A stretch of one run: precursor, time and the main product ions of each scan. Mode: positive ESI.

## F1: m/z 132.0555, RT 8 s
- (62.929 36)
- (71.930 2)
- (72.081 2)
- (72.937 42)
- (78.997 4)
- (80.993 6)
- (86.035 2)
- (86.096 10)
- (89.940 5)
- (90.903 51)
- (90.948 8)
- (97.008 8)
- (99.003 44)
- (103.955 6)
- (104.008 2)
- (107.950 5)
- (113.964 26)
- (121.966 31)
- (122.019 100)

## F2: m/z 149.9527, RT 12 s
- (62.929 13)
- (64.928 6)
- (67.935 4)
- (72.937 3)
- (82.947 4)
- (90.903 13)
- (97.008 3)
- (99.003 11)
- (100.024 5)
- (103.956 7)
- (105.033 4)
- (105.963 100)
- (113.964 6)
- (121.966 80)
- (122.019 36)
- (122.970 3)
- (123.964 41)
- (125.961 2)
- (125.997 3)
- (126.972 5)
- (128.019 9)
- (130.967 3)
- (131.930 7)
- (131.974 6)
- (132.003 8)
- (132.065 3)
- (140.030 2)
- (144.983 3)

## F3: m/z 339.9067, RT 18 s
- (61.886 4)
- (95.131 6)
- (121.940 6)
- (121.966 11)
- (123.870 8)
- (123.930 7)
- (139.951 12)
- (143.982 6)
- (159.969 7)
- (166.949 6)
- (214.120 6)
- (229.867 12)
- (230.872 9)
- (231.867 9)
- (249.886 47)
- (270.868 6)
- (274.866 55)
- (275.863 46)
- (276.864 30)
- (292.875 24)
- (293.875 100)
- (294.873 39)

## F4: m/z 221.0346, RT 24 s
- (69.045 2)
- (84.960 6)
- (90.977 32)
- (143.996 2)
- (148.977 6)
- (154.029 8)
- (162.007 14)
- (166.987 3)
- (198.019 100)
- (221.036 8)

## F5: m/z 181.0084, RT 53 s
- (70.942 9)
- (84.960 12)
- (88.952 5)
- (102.970 3)
- (111.968 100)
- (112.966 8)
- (116.966 5)
- (129.979 41)
- (139.963 16)
- (139.981 12)
- (143.996 3)
- (157.974 16)
- (157.993 30)
- (162.007 9)
- (181.009 5)

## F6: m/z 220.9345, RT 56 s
- (70.897 3)
- (84.960 19)
- (85.085 3)
- (90.977 100)
- (125.849 3)
- (130.966 4)
- (133.974 5)
- (143.997 13)
- (148.977 8)
- (149.190 4)
- (162.008 28)
- (162.019 3)
- (166.988 5)
- (198.019 23)

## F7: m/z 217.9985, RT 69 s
- (55.935 4)
- (95.086 4)
- (114.971 7)
- (115.979 6)
- (128.951 32)
- (130.976 4)
- (131.974 34)
- (135.946 5)
- (146.961 15)
- (149.984 20)
- (151.963 5)
- (155.070 6)
- (159.969 20)
- (166.987 5)
- (173.001 20)
- (176.972 100)
- (177.979 20)
- (190.953 5)
- (191.011 19)
- (194.943 58)
- (194.983 34)
- (195.944 5)
- (199.997 17)
- (208.014 5)

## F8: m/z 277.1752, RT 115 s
- (57.926 5)
- (73.951 5)
- (87.044 65)
- (90.976 6)
- (133.854 6)
- (148.017 6)
- (158.081 6)
- (172.097 100)
- (213.923 52)
- (215.901 8)
- (231.933 9)
- (253.880 26)

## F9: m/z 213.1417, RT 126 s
- (69.045 1)
- (95.016 1)
- (113.016 1)
- (129.048 18)
- (131.027 5)
- (131.930 1)
- (145.043 29)
- (146.043 1)
- (147.022 2)
- (149.940 1)
- (179.100 6)
- (195.095 1)
- (195.131 18)
- (196.134 1)
- (197.110 9)
- (213.142 100)

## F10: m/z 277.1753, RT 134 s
- (71.086 4)
- (87.044 49)
- (90.977 16)
- (105.018 4)
- (129.019 5)
- (133.049 4)
- (157.049 51)
- (158.081 4)
- (159.119 4)
- (172.097 100)
- (201.107 4)
- (213.923 10)
- (233.133 5)
- (277.179 8)

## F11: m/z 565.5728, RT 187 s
- (51.073 3)
- (65.054 3)
- (89.060 3)
- (211.931 4)
- (281.294 31)
- (282.279 98)
- (293.013 4)
- (299.306 19)
- (309.326 30)
- (310.309 100)
- (311.312 12)
- (320.930 3)
- (327.337 19)
- (404.190 3)
- (528.618 3)

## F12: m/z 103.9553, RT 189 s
- (60.081 5)
- (62.929 100)
- (64.016 5)

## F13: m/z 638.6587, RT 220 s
- (74.097 8)
- (162.998 2)
- (283.264 2)
- (309.326 34)
- (310.310 100)
- (311.313 6)
- (327.337 23)
- (593.597 12)

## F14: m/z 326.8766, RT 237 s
- (90.977 100)
- (158.964 14)

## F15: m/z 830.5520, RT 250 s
- (75.026 7)
- (91.057 45)
- (147.120 40)
- (197.011 8)
- (211.026 11)
- (213.006 16)
- (214.986 31)
- (227.022 41)
- (229.001 90)
- (230.000 9)
- (247.011 10)
- (254.999 38)
- (268.978 28)
- (269.015 12)
- (270.994 14)
- (281.105 13)
- (285.010 11)
- (287.262 7)
- (307.210 9)
- (339.094 16)
- (363.222 100)
- (423.190 9)
- (433.298 79)
- (434.301 11)
- (439.221 8)
- (507.169 7)
- (509.297 14)
- (559.918 8)

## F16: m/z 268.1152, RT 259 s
- (73.029 3)
- (87.044 8)
- (90.977 100)
- (101.060 10)
- (132.987 11)
- (158.964 24)
- (172.097 11)
- (186.112 13)
- (200.975 3)
- (268.116 4)

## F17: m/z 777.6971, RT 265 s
- (59.049 6)
- (186.981 5)
- (318.269 5)
- (338.068 5)
- (350.342 6)
- (401.350 100)
- (402.354 12)
- (777.692 45)

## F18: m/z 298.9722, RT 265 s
- (87.044 13)
- (90.977 31)
- (135.003 12)
- (162.998 100)
- (184.889 25)
- (185.888 2)
- (230.986 8)

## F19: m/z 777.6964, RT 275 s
- (350.342 8)
- (360.326 4)
- (372.323 4)
- (401.350 100)
- (402.354 11)
- (440.357 3)
- (777.697 35)

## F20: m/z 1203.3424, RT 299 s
- (73.047 32)
- (91.057 100)
- (92.056 3)
- (149.045 19)
- (167.055 58)
- (168.196 3)
- (221.084 24)
- (225.043 60)
- (226.044 6)
- (227.021 5)
- (239.095 89)
- (240.096 13)
- (265.162 3)
- (281.051 12)
- (285.009 15)
- (295.100 4)
- (299.060 88)
- (300.061 19)
- (342.997 4)
- (344.976 7)
- (355.069 42)
- (356.071 13)
- (359.028 46)
- (360.028 7)
- (415.039 5)
- (424.254 3)
- (429.087 17)
- (430.090 4)

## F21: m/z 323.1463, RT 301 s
- (62.982 5)
- (84.864 5)
- (87.044 8)
- (118.972 22)
- (140.942 7)
- (202.797 6)
- (255.057 11)
- (308.140 7)
- (323.146 100)

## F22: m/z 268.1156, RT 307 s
- (73.029 3)
- (87.044 11)
- (90.977 100)
- (98.984 3)
- (101.060 11)
- (132.987 9)
- (158.964 23)
- (172.097 11)
- (186.112 18)
- (200.975 3)
- (268.116 3)

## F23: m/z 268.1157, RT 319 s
- (73.029 2)
- (87.044 10)
- (90.977 100)
- (101.060 9)
- (132.987 9)
- (158.964 23)
- (172.097 11)
- (186.113 16)
- (196.170 2)
- (200.975 4)
- (268.115 3)

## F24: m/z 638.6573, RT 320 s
- (162.998 4)
- (226.952 2)
- (298.972 4)
- (309.326 40)
- (310.309 100)
- (311.315 9)
- (327.337 27)
- (328.341 2)
- (593.598 15)

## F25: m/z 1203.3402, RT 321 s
- (73.047 31)
- (91.057 100)
- (149.045 24)
- (167.055 67)
- (168.055 4)
- (221.085 21)
- (225.043 57)
- (226.044 9)
- (227.022 11)
- (239.095 77)
- (240.096 12)
- (281.051 12)
- (285.010 19)
- (299.061 91)
- (300.061 19)
- (301.057 4)
- (342.998 3)
- (344.977 15)
- (355.070 45)
- (356.071 13)
- (359.028 39)
- (360.029 12)
- (415.038 3)
- (418.996 3)
- (429.088 21)
- (430.089 6)
- (447.348 6)
- (1068.629 3)

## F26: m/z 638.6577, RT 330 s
- (162.998 7)
- (230.984 2)
- (283.263 2)
- (298.972 5)
- (309.326 36)
- (310.309 100)
- (311.315 8)
- (327.337 27)
- (328.340 2)
- (593.599 16)

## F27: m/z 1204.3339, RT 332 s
- (73.047 32)
- (91.057 100)
- (149.045 16)
- (167.055 55)
- (168.056 4)
- (221.084 19)
- (222.086 3)
- (225.043 46)
- (226.044 13)
- (239.095 68)
- (240.094 23)
- (241.092 5)
- (281.051 11)
- (285.011 18)
- (299.061 73)
- (300.062 21)
- (301.060 10)
- (303.021 3)
- (344.978 5)
- (355.070 38)
- (356.070 21)
- (357.068 5)
- (359.029 33)
- (360.030 14)
- (361.025 5)
- (429.089 14)
- (430.091 3)
- (447.348 5)

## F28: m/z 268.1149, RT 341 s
- (73.029 2)
- (87.044 10)
- (90.977 100)
- (101.060 13)
- (132.987 10)
- (158.964 25)
- (172.097 16)
- (186.112 22)
- (200.975 5)
- (210.185 2)
- (268.116 5)

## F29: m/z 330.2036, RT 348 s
- (83.060 10)
- (107.967 6)
- (124.087 76)
- (125.071 5)
- (148.087 13)
- (165.114 71)
- (166.098 19)
- (166.118 2)
- (184.889 3)
- (207.124 100)
- (208.127 5)
- (230.141 5)

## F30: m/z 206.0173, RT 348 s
- (58.066 3)
- (64.928 5)
- (80.948 21)
- (83.061 2)
- (105.954 10)
- (107.060 2)
- (121.966 7)
- (122.970 3)
- (123.964 100)
- (124.087 4)
- (141.975 14)
- (146.980 32)
- (148.087 4)
- (164.991 25)
- (165.114 5)
- (182.007 4)
- (183.001 67)
- (189.114 2)
- (192.997 4)
- (206.017 5)

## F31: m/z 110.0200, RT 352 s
- (69.045 19)
- (72.937 3)
- (77.999 6)
- (83.060 3)
- (86.006 2)
- (87.004 100)
- (88.004 3)
- (93.045 4)
- (96.009 11)

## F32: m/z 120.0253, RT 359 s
- (60.045 3)
- (61.040 2)
- (72.937 26)
- (88.005 3)
- (89.964 7)
- (90.948 10)
- (97.009 3)
- (102.091 4)
- (108.958 2)
- (113.964 100)
- (114.965 4)

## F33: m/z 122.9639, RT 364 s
- (56.965 31)
- (70.013 19)
- (79.018 100)
- (88.023 34)

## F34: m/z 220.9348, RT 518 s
- (53.060 4)
- (69.045 11)
- (84.960 5)
- (90.977 100)
- (110.042 4)
- (115.108 5)
- (198.019 78)
- (208.259 5)

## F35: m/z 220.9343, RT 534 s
- (58.933 4)
- (69.045 15)
- (78.077 4)
- (78.094 4)
- (84.960 5)
- (90.977 100)
- (101.956 4)
- (153.980 5)
- (174.985 5)
- (198.018 45)

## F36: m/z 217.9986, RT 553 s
- (79.884 4)
- (87.044 8)
- (128.951 32)
- (131.975 7)
- (146.961 11)
- (158.081 7)
- (159.970 5)
- (172.954 5)
- (176.972 100)
- (190.953 5)
- (194.943 92)
- (194.983 27)
- (195.000 6)
- (212.953 6)

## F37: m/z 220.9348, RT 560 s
- (64.006 4)
- (69.045 7)
- (73.086 5)
- (78.878 5)
- (90.977 100)
- (104.137 4)
- (111.969 6)
- (154.029 7)
- (174.985 9)
- (198.002 15)
- (198.019 59)
- (213.004 5)

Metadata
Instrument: Q Exactive
Sample: run type: blank
Title: SEED - Fpr1
